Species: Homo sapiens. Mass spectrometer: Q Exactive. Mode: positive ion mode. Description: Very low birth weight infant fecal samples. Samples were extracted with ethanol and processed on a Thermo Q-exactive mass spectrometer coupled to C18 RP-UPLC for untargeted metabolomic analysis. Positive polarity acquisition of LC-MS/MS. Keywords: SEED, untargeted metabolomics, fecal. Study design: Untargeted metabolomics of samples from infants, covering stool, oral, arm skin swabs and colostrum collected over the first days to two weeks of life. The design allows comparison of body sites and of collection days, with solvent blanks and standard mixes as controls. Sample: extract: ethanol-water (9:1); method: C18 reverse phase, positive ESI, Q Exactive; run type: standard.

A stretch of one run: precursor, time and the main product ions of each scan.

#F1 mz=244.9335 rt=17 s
- (107.9666, 0.08)
- (168.1020, 0.14)
- (174.9539, 0.08)
- (178.0866, 0.26)
- (192.9643, 0.59)
- (204.9648, 0.18)
- (208.9592, 0.23)
- (222.9750, 1.00)
- (228.1226, 0.83)
- (244.9330, 0.08)

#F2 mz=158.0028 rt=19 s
- (55.9349, 0.14)
- (79.0214, 0.11)
- (84.9598, 0.09)
- (97.0076, 0.38)
- (97.0648, 0.21)
- (106.9919, 0.43)
- (125.0025, 1.00)
- (128.9507, 0.19)
- (130.9820, 0.12)
- (146.9613, 0.12)

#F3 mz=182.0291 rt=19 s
- (113.9637, 0.46)
- (116.9662, 0.12)
- (125.0597, 0.08)
- (130.9819, 0.15)
- (131.9741, 0.19)
- (141.9587, 0.10)
- (144.9975, 0.11)
- (159.0132, 1.00)
- (159.9692, 0.11)
- (160.0139, 0.09)

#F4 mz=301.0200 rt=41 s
- (108.0682, 0.03)
- (185.0818, 0.08)
- (186.0901, 0.25)
- (204.0325, 0.08)
- (214.0867, 0.05)
- (221.0591, 1.00)
- (222.0625, 0.14)

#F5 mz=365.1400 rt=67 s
- (61.9564, 0.05)
- (78.9146, 0.07)
- (125.1466, 0.08)
- (206.1178, 0.14)
- (233.2407, 0.10)
- (237.8087, 0.08)
- (365.1365, 1.00)

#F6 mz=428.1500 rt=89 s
- (56.9840, 0.05)
- (141.0914, 0.06)
- (177.0784, 0.13)
- (178.0862, 1.00)
- (233.2103, 0.07)
- (311.8572, 0.07)
- (366.1547, 0.07)
- (384.1663, 0.12)

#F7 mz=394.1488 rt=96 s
- (80.9480, 0.07)
- (83.0493, 0.08)
- (128.8271, 0.07)
- (137.0487, 0.07)
- (147.9035, 0.09)
- (176.1069, 0.29)
- (204.1017, 0.81)
- (233.1045, 0.46)
- (234.1093, 0.09)
- (394.1497, 1.00)

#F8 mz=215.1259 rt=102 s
- (84.9600, 0.09)
- (101.0596, 0.07)
- (116.0707, 0.05)
- (123.0806, 0.07)
- (151.0755, 0.09)
- (156.1020, 1.00)
- (157.0261, 0.14)
- (176.9381, 0.09)
- (184.0967, 0.15)
- (215.1255, 0.78)

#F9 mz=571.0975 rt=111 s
- (146.0688, 0.04)
- (226.0260, 0.02)
- (293.0132, 0.18)
- (294.0154, 0.02)
- (301.0724, 1.00)
- (302.0752, 0.14)

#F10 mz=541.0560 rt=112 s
- (92.0494, 0.06)
- (108.0444, 0.16)
- (116.0276, 0.03)
- (156.0114, 1.00)
- (157.0150, 0.06)
- (271.0316, 0.66)
- (272.0340, 0.07)

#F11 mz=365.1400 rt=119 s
- (192.1022, 0.51)
- (206.1172, 0.38)
- (365.1365, 1.00)

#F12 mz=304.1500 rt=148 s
- (89.0233, 0.10)
- (90.9767, 0.26)
- (101.0599, 0.11)
- (137.0598, 0.07)
- (186.1124, 0.12)
- (213.1143, 0.10)
- (230.0807, 0.82)
- (258.1115, 0.44)
- (286.1429, 0.10)
- (304.1532, 1.00)
